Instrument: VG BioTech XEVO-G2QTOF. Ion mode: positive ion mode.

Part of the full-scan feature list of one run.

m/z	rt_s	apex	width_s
111.119	655	1.8e2	6
250.257	655	1.5e2	3
465.379	656	4.4e2	7
153.125	656	4.4e2	6
679.433	656	2.3e2	8
251.184	656	1.8e2	12
606.270	656	1.5e2	5
333.301	656	4.3e2	7
658.508	656	2.9e2	5
609.281	656	2.6e2	6
314.139	656	2.5e2	8
614.485	656	2.5e2	6
599.627	656	2.5e2	6
411.210	656	2.3e2	8
617.418	656	2.0e2	6
373.255	656	1.5e2	5
547.364	657	4.8e2	4
110.020	657	3.8e2	8
181.121	657	3.6e2	9
526.431	657	3.2e2	7
598.642	657	3.1e2	8
509.410	657	2.9e2	5
591.396	657	2.8e2	9
321.216	657	1.5e2	8
811.521	657	1.5e2	17
297.241	658	4.7e2	7
391.283	658	2.3e2	8
527.433	658	2.0e2	4
378.329	658	2.0e2	8
269.277	658	2.0e2	7
199.168	658	1.8e2	8
136.020	658	1.8e2	6
163.111	658	1.6e2	6
241.221	658	1.6e2	11
235.132	658	1.5e2	4
81.068	658	1.2e2	14
654.293	658	4.2e2	10
591.382	658	3.9e2	9
723.465	658	1.9e2	6
279.161	658	1.5e2	8
182.986	658	1.3e2	11
371.260	659	4.7e2	7
354.404	659	3.6e2	4
438.369	659	2.4e2	8
151.095	659	2.0e2	7
279.094	659	1.6e2	9
199.206	659	1.3e2	11
179.067	660	4.1e2	5
421.362	660	2.7e2	8
635.401	660	1.8e2	6
109.521	660	1.7e2	9
293.214	660	1.5e2	15
702.537	660	1.1e2	8
693.187	661	3.2e2	4
710.211	661	2.2e2	4
391.296	661	1.7e2	8
679.447	661	1.4e2	9
790.600	661	1.3e2	6
153.139	663	2.4e2	13
315.249	663	2.4e2	9
282.268	663	1.6e2	8
200.165	664	3.1e2	14
669.246	664	2.1e2	12
235.135	664	1.7e2	26
335.195	664	1.3e2	9
365.169	664	1.2e2	6
212.126	665	2.4e2	7
391.279	665	2.3e2	22
653.252	665	2.0e2	8
102.071	665	1.4e2	12
377.331	666	1.8e2	3
656.276	667	1.2e2	8
124.086	668	3.1e2	16
289.145	668	3.0e2	9
171.148	671	4.8e2	30
625.284	671	3.1e2	8
142.094	671	3.0e2	12
140.106	671	2.0e2	32
195.123	671	1.4e2	12
233.076	671	1.4e2	10
614.480	671	1.2e2	10
103.955	671	1.2e2	16
679.427	671	1.2e2	7
272.277	672	5.0e2	4
641.260	672	4.8e2	7
235.181	672	3.3e2	7
184.984	672	1.7e2	22
235.171	672	1.6e2	7
102.090	672	1.2e2	18
200.160	673	3.5e2	8
649.432	673	3.0e2	4
198.150	673	2.4e2	15
142.098	673	2.1e2	17
672.519	673	1.5e2	7
182.186	673	1.4e2	13
130.159	674	3.2e2	13
198.146	674	2.5e2	25
281.245	674	2.3e2	8
251.183	674	2.2e2	8
565.154	674	1.9e2	16
584.469	674	1.8e2	9
716.546	674	1.2e2	7
326.382	674	1.2e2	9
270.277	674	3.0e2	5
112.084	674	2.8e2	7
235.178	674	2.8e2	6
452.394	674	2.5e2	5
605.406	674	2.0e2	7
228.195	674	1.6e2	10
561.380	674	1.6e2	6
297.235	674	1.5e2	9
170.100	674	1.2e2	14
170.094	675	2.6e2	13
279.093	675	1.8e2	12
347.317	675	1.6e2	8
279.238	675	1.2e2	6
202.181	676	4.0e2	16
693.465	676	1.8e2	8
136.019	676	1.5e2	14
309.223	676	1.3e2	6
254.152	678	3.1e2	30
189.959	678	2.0e2	20
241.167	678	1.5e2	10
640.286	679	4.1e2	5
347.177	679	1.9e2	9
149.020	679	1.7e2	9
236.138	679	1.3e2	7
200.164	680	4.2e2	19
130.156	680	2.7e2	6
283.265	680	2.2e2	11
70.065	680	2.0e2	6
279.233	680	1.3e2	12
207.155	680	2.7e2	8
210.149	680	1.6e2	8
365.171	680	1.4e2	10
200.128	681	3.6e2	3
367.188	681	2.9e2	9
354.402	681	2.4e2	10
565.133	681	1.6e2	4
321.142	681	1.3e2	9
121.065	681	1.2e2	14
236.961	682	2.0e2	7
191.960	682	1.5e2	11
381.164	682	1.3e2	10
355.403	682	1.2e2	7
277.105	682	1.2e2	8
143.125	683	4.1e2	26
236.144	683	2.8e2	16
142.098	683	2.3e2	6
182.191	683	2.0e2	8
365.161	683	1.4e2	8
363.140	683	1.2e2	12
235.184	684	1.2e2	7
637.277	686	3.1e2	9
198.151	686	2.3e2	15
648.248	686	2.1e2	6
369.205	686	1.3e2	6
129.108	687	2.2e2	4
231.102	687	1.8e2	7
621.262	687	1.5e2	13
200.123	688	2.1e2	10
242.282	688	2.1e2	6
184.130	688	4.6e2	10
534.821	689	3.1e2	6
653.296	689	2.6e2	3
985.621	689	2.6e2	16
367.195	689	1.7e2	4
365.154	689	1.4e2	7
534.309	690	3.3e2	9
987.648	690	2.8e2	7
631.117	690	2.3e2	7
363.156	690	1.9e2	8
513.298	690	1.3e2	6
501.839	691	4.3e2	11
832.629	691	3.7e2	4
490.790	691	2.8e2	15
943.625	691	2.4e2	12
523.847	691	2.4e2	8
471.313	691	2.1e2	4
899.568	691	1.6e2	11
556.333	691	1.6e2	11
277.101	691	1.4e2	6
810.562	693	4.8e2	13
876.656	693	2.6e2	8
833.644	693	2.0e2	10
355.415	693	1.5e2	7
1030.686	693	1.4e2	8
856.562	693	1.4e2	9
701.549	694	3.0e2	7
479.825	694	2.8e2	6
657.545	694	2.4e2	6
351.195	694	2.1e2	12
1029.646	694	1.5e2	9
365.178	694	1.2e2	5
679.458	695	3.7e2	5
524.456	695	3.0e2	9
613.499	695	2.5e2	5
785.455	695	2.2e2	5
198.147	695	1.8e2	8
812.547	695	1.5e2	8
